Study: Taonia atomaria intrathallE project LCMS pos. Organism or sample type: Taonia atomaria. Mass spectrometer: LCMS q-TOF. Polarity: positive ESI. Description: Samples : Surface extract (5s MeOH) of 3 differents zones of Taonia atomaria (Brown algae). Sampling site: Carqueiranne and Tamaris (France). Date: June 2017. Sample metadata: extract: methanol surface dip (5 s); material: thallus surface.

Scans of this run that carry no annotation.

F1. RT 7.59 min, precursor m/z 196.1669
55.0542;48 67.0538;41 69.0693;60
81.0698;85 83.0857;45 84.0450;62
89.0602;39 97.0080;53 106.9918;218
113.9635;258 116.9759;170 125.0024;286
126.9683;40 131.9744;192 135.0442;65
148.0183;86 149.9838;37 158.0027;84
158.1538;189 176.0138;86 194.1171;43
196.1697;999

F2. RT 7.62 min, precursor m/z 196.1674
45.0338;61 55.0536;69 57.0697;51
67.0539;58 69.0690;40 72.9367;84
81.0703;73 84.0441;51 97.0081;111
106.9925;257 113.9634;265 116.9764;187
125.0026;359 131.9741;226 135.0444;80
148.0179;109 149.9854;42 154.9909;60
158.0042;133 158.1530;124 176.0139;135
196.1699;999

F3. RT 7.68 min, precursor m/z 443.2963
45.0331;363 57.0701;179 59.0493;826
73.0285;189 73.0646;162 87.0445;131
89.0589;378 103.0754;999 109.0759;176
116.0739;364 124.0806;176 129.0912;133
133.0863;490 138.0868;306 145.0700;110
145.0963;172 147.1028;475 155.0693;137
158.0935;131 160.1019;112 177.1120;209
214.0910;162

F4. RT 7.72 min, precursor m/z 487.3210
45.0336;451 59.0491;999 71.0497;116
73.0282;292 73.0652;240 85.0643;109
87.0441;245 89.0602;458 93.0375;131
95.0849;125 103.0752;865 116.0748;354
124.0804;181 129.0909;155 131.0887;181
133.0859;416 145.0689;148 146.0936;242
147.1019;403 177.1124;224 447.3446;865
448.3479;277

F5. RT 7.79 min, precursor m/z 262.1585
61.0100;53 79.0211;106 91.0546;316
117.0702;159 129.0698;56 147.1181;49
201.1106;40 203.1249;999 204.1274;188
219.1200;61

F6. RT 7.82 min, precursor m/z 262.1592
61.0100;85 79.0210;193 80.9998;50
91.0546;318 92.0568;64 109.1009;44
117.0697;197 129.0696;55 201.1089;76
203.1250;999 204.1276;208 219.1206;77

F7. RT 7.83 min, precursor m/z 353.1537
45.0330;225 57.0686;139 59.0482;118
85.1006;135 97.1011;134 109.1011;132
119.0865;162 150.9809;137 166.9951;564
168.9902;396 171.1369;115 176.9806;440
182.9894;424 184.9871;134 190.0112;118
194.9897;576 206.0050;199 218.0062;199
329.1152;106 337.1009;183 351.2121;134
353.1572;999

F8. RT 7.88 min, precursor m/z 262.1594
61.0099;51 79.0209;142 91.0543;247
95.0853;42 117.0701;177 129.0692;64
175.0925;44 201.1088;52 203.1254;999
204.1279;191 219.1188;49

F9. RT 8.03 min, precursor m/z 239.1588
45.0336;215 57.0700;189 59.0488;173
71.0489;436 81.0699;468 89.0604;207
91.0538;202 93.0698;406 95.0857;218
97.0651;175 107.0865;192 121.1014;236
133.1009;211 135.1169;177 145.1010;238
147.1169;287 149.0234;999 157.0611;380
161.1334;254 179.1068;196 196.1692;268
203.1252;327

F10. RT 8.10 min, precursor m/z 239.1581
69.0693;438 71.0490;347 81.0697;999
89.0592;290 91.0538;372 93.0710;316
97.0647;253 105.0696;231 107.0851;452
119.0856;282 121.1010;487 133.1010;249
135.1136;289 147.1170;269 149.0229;755
149.1333;331 157.0608;677 159.1177;716
161.1318;289 179.1075;248 196.1686;275
203.1246;428

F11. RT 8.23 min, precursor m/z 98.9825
55.0542;16 59.0493;15 60.0440;47
80.9736;239 98.9843;999

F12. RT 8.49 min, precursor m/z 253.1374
55.0546;124 57.0693;179 79.0550;122
81.0697;150 84.9603;93 93.0713;206
95.0851;171 98.9841;999 105.0705;112
107.0858;161 109.1014;119 116.9948;110
119.0856;122 121.1014;148 123.0801;93
140.0116;101 145.1016;179 147.1157;129
159.1158;95 161.1328;149 181.1210;142
201.1621;95

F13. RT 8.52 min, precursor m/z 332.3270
58.0652;97 91.0544;327 98.9842;999
116.9945;102 149.0229;50 240.2689;332
241.2712;57 332.3314;376

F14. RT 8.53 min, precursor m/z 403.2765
57.0692;267 59.0485;234 74.0963;328
76.0760;161 81.0682;217 95.0859;189
98.9838;284 107.0848;220 123.1164;180
127.1140;165 135.1171;227 137.0593;371
158.1541;177 161.1335;194 251.1619;461
283.2650;999 284.2679;232 341.1778;241
343.2015;161 385.2759;163 401.2603;168
401.2885;227

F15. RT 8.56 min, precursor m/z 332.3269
58.0649;194 91.0545;999 92.0576;79
98.9842;905 116.9945;105 240.2690;897
241.2717;164 332.3318;906

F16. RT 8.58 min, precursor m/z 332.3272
58.0650;203 91.0545;805 92.0582;51
98.9842;999 116.9949;80 240.2687;766
241.2711;132 332.3313;899

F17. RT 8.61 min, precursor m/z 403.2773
58.0736;23 59.0491;49 71.0844;25
74.0969;21 76.0769;21 91.0549;37
98.9840;143 109.1027;21 135.1163;30
137.0590;37 147.1182;25 177.1281;23
220.1214;25 253.1966;37 283.2636;107
299.0493;26 341.1790;23 343.1938;21
401.2183;22 401.2693;23 401.2902;106
403.2820;999

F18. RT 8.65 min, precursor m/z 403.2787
55.0539;36 57.0707;44 59.0487;35
67.0537;34 81.0710;23 95.0845;57
98.9849;58 119.0865;38 137.0602;71
157.1009;31 165.0918;23 174.9923;41
189.1662;27 208.9534;30 283.2622;100
297.3061;24 323.1152;25 341.1814;36
361.2353;56 401.2629;38 401.2865;391
403.2821;999

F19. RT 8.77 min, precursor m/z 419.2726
71.0860;68 83.0102;186 84.0189;176
86.0968;83 88.1126;67 97.0998;50
182.0911;60 185.0813;62 199.0937;495
214.0807;76 243.1362;100 249.1460;346
250.1524;95 267.1590;103 280.1621;66
319.1877;999 320.1930;233 387.2523;236
388.2567;95 401.2697;118 417.2599;104
419.2760;408

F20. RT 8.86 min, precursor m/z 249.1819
69.0695;44 81.0700;67 83.0492;56
98.9840;80 117.0703;44 123.0806;129
133.0651;105 133.1013;54 150.0668;126
161.0961;999 162.0999;142 189.1643;52
207.1738;227

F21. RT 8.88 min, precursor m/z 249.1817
57.0700;90 81.0701;53 83.0491;63
98.9847;69 118.0777;116 123.0802;76
133.0648;108 133.1017;42 150.0677;201
160.1246;77 161.0963;999 162.0993;113
207.1748;215 208.1787;50

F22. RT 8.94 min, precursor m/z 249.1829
45.0334;65 57.0697;62 81.0701;111
91.0539;94 95.0855;58 98.9843;139
105.0688;55 117.0700;130 118.0776;194
123.0802;149 133.0637;61 133.1018;90
145.1015;66 147.1159;60 150.0678;476
151.1113;52 160.1245;151 161.0962;999
162.0992;82 189.1631;57 207.1737;236
209.1534;70

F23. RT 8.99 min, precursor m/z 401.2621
67.0540;15 69.0693;18 71.0862;19
74.0965;38 81.0701;51 86.0971;17
95.0848;17 97.0646;15 97.1025;18
105.0704;19 107.0865;16 109.1007;23
121.1011;23 123.1168;18 137.0592;17
145.0999;23 173.1343;15 270.2434;19
296.2950;34 311.2935;16 340.1222;34
401.2668;999

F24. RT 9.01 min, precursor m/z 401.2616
67.0540;17 69.0694;28 74.0970;40
81.0707;43 95.0855;17 105.0689;30
107.0873;19 109.1015;27 111.1173;20
119.0831;17 135.1177;14 137.0596;46
147.1167;25 149.1345;19 151.0768;14
159.1182;14 214.0831;17 259.2402;20
295.1032;16 311.2945;24 363.2090;15
401.2659;999

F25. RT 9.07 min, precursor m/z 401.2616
74.0971;40 81.0696;39 85.0283;17
86.0956;28 93.0718;16 95.0857;22
109.1014;23 113.0958;18 119.0852;22
123.1177;27 133.1011;17 137.0601;58
150.1362;19 173.0783;17 193.1589;20
197.1332;17 222.1931;23 283.2650;20
296.2970;22 311.2970;18 334.2046;18
401.2662;999

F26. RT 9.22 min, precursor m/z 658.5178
58.0653;8 87.0436;6 126.0213;9
133.1005;8 138.0210;7 156.0325;123
184.0729;23 327.2297;28 376.2515;59
377.2566;13 378.2594;7 394.2621;16
420.2928;14 456.3711;13 469.3883;10
470.3918;8 474.3920;8 654.4977;10
655.4984;45 656.0085;12 656.5104;61
658.5264;999

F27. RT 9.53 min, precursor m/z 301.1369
55.0537;128 57.0703;86 69.0693;152
71.0856;72 81.0693;211 82.0723;50
83.0491;98 83.0857;213 85.0655;80
91.0531;80 95.0854;187 96.0880;58
97.1008;133 107.0854;68 109.1016;105
111.1158;237 123.1167;91 143.0844;66
151.1489;62 212.2369;128 259.1667;999
260.1711;126

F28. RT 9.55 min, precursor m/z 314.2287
57.0333;55 57.0697;324 70.0648;86
71.0850;245 81.0696;134 83.0855;105
85.1004;83 91.0551;209 95.0855;117
97.1015;43 109.1019;54 114.0548;650
115.0589;108 123.1172;40 132.0656;999
133.0685;76 149.0246;61 255.1759;58
273.1845;159

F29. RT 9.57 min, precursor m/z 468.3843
45.0336;219 46.0647;74 57.0699;383
58.0649;51 71.0856;295 73.0644;66
83.0862;95 85.1017;190 87.0450;56
89.0600;999 90.0640;118 99.1170;53
107.0699;76 133.0858;568 169.1964;61
177.1123;215 283.1750;97 309.2159;53
369.2412;906 369.3508;54 370.2447;161
429.2598;163

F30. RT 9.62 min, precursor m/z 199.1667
55.0539;135 69.0697;999 70.0734;63
83.0857;40 111.1164;197 158.1544;150

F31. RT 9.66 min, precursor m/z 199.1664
55.0537;114 57.0698;71 69.0697;999
71.0493;61 83.0853;65 106.9916;48
111.1163;120 125.0027;61 158.1544;265

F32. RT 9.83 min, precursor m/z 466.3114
81.0696;82 95.0860;78 107.0854;93
109.1011;120 123.1169;87 133.1016;83
145.1012;99 147.1166;136 159.1167;100
161.1328;88 171.1171;78 173.1329;219
175.1477;84 185.1328;84 187.1474;83
199.1478;135 213.1633;134 227.1806;136
269.2265;999 270.2304;220 287.2368;86
425.2132;157

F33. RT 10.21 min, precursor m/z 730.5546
184.0734;574 185.0769;25 730.5628;999

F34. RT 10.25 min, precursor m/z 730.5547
184.0734;293 185.0767;17 730.5631;999

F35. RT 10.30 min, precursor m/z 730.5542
184.0733;684 575.5042;32 730.5626;999

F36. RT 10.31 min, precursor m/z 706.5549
168.0785;19 184.0735;314 185.0775;19
446.3485;29 478.3544;13 549.4893;17
704.5105;17 704.5473;59 706.5631;999

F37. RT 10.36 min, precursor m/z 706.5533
184.0733;508 185.0760;26 446.3474;57
549.4885;36 563.5032;21 704.5464;66
706.5626;999

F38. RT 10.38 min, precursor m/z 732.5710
184.0735;757 185.0772;46 730.5630;216
732.5784;999

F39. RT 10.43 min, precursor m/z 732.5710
184.0733;518 185.0765;35 730.5622;115
732.5782;999

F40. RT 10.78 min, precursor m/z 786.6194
168.0787;93 184.0736;999 185.0771;94
285.2430;49 786.6263;386

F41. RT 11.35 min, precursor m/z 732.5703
184.0735;999 185.0759;42 474.3798;175
475.3826;48 494.3474;84 732.5790;495

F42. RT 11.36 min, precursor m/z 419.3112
57.0696;386 71.0853;732 72.0894;57
81.0704;50 85.1012;278 86.1047;49
95.0844;46 149.0233;999 150.0263;45
153.0553;109 167.0338;86 171.1386;44
190.0490;60

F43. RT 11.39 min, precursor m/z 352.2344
57.0686;59 69.0696;41 71.0855;97
81.0704;45 85.1015;45 89.0595;52
282.1604;999 283.1664;90

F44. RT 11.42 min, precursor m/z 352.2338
45.0330;81 61.0100;52 67.0535;51
71.0857;604 81.0701;62 83.0868;62
89.0600;116 95.0855;91 101.0607;72
109.1009;76 111.1171;67 119.0852;88
151.1003;53 159.1181;71 163.1151;51
174.1350;57 212.0821;179 252.1146;68
282.1607;999 283.1650;353 308.2859;63
312.3262;223

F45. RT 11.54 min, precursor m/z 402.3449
55.0539;42 57.0699;72 69.0699;70
71.0856;62 83.0859;87 97.1012;41
136.0520;156 137.0596;999 138.0674;232
150.0679;84 163.0755;132 177.0912;575
178.0943;84 191.1066;51 402.3495;393

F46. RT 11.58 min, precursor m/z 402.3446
57.0700;96 69.0700;67 71.0859;88
83.0862;83 85.1011;43 97.1015;61
136.0521;255 137.0596;999 138.0665;282
150.0670;105 163.0745;118 177.0910;681
178.0936;84 191.1059;85 192.1132;74
201.1634;143 402.3495;409

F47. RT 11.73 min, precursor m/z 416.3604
71.0864;43 83.0853;51 150.0677;134
151.0754;999 152.0808;140 153.0545;94
177.0908;142 191.1069;202 205.1227;45
416.3646;249

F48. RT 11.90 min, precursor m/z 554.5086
88.0755;67 106.0864;56 270.2430;999
271.2458;158 288.2541;92 354.3368;140
372.3475;82

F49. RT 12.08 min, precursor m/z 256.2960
57.0697;503 58.0728;73 71.0857;516
89.0597;180 107.0713;43 125.1138;57
133.0884;46 144.1746;999 161.1354;43
162.1350;45

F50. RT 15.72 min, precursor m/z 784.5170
184.0734;999 185.0768;59 211.2056;71
239.2374;46 285.2426;457 286.2458;86
313.2739;506 314.2772;100 523.4731;208
524.4760;78 539.2890;45

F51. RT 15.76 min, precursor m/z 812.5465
184.0734;355 239.2373;113 285.2425;62
311.2581;276 312.2616;55 313.2738;999
314.2773;224 339.2892;49 465.2517;54
539.2892;93 549.4887;139 550.4916;55
551.5039;184 552.5075;70 589.4805;65

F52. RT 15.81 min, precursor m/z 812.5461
184.0733;663 185.0769;48 239.2371;104
285.2433;57 311.2583;265 312.2618;57
313.2739;999 314.2777;214 339.2888;50
539.2888;91 549.4886;157 550.4933;47
551.5031;142 552.5077;49

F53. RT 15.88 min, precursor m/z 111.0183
55.0524;50 55.9341;73 65.0376;55
67.0536;75 72.9368;211 77.9987;193
80.0344;77 82.9958;90 87.0040;999
91.0541;62 93.0107;48 94.0111;66
96.0091;968 97.0107;134 97.0290;125
100.0116;90 103.0226;58 105.0146;195
106.0158;158 107.0132;83

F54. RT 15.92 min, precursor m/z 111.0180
56.9644;56 68.9932;88 71.9287;90
72.9366;69 77.9990;167 81.9379;85
87.0040;918 88.0054;47 90.9484;74
93.0084;54 95.0108;58 96.0093;999
97.0096;128 97.0287;45 98.0088;55
99.0140;70 99.9480;45 100.0115;80
103.0180;48 104.0172;45 105.0151;140
108.9597;92

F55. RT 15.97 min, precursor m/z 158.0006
56.9644;562 57.0696;355 58.0652;369
74.9383;152 78.9969;131 92.9485;154
97.0075;999 102.0913;150 106.9916;612
114.9663;129 115.9643;633 116.9761;480
117.9594;152 120.0239;218 125.0022;981
126.9681;215 128.9691;158 131.9732;159
133.9742;429 135.9700;132 148.0175;195
148.9619;157

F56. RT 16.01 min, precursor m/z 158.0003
46.0289;102 56.9644;384 57.0699;149
58.0648;239 72.9863;126 74.9372;132
78.9969;155 92.9481;135 97.0076;999
97.9679;88 102.0913;215 106.9917;511
108.9592;87 110.9591;130 115.9646;127
116.9760;362 120.0234;118 125.0025;747
131.9743;155 133.9747;234 135.9697;127
148.0183;226
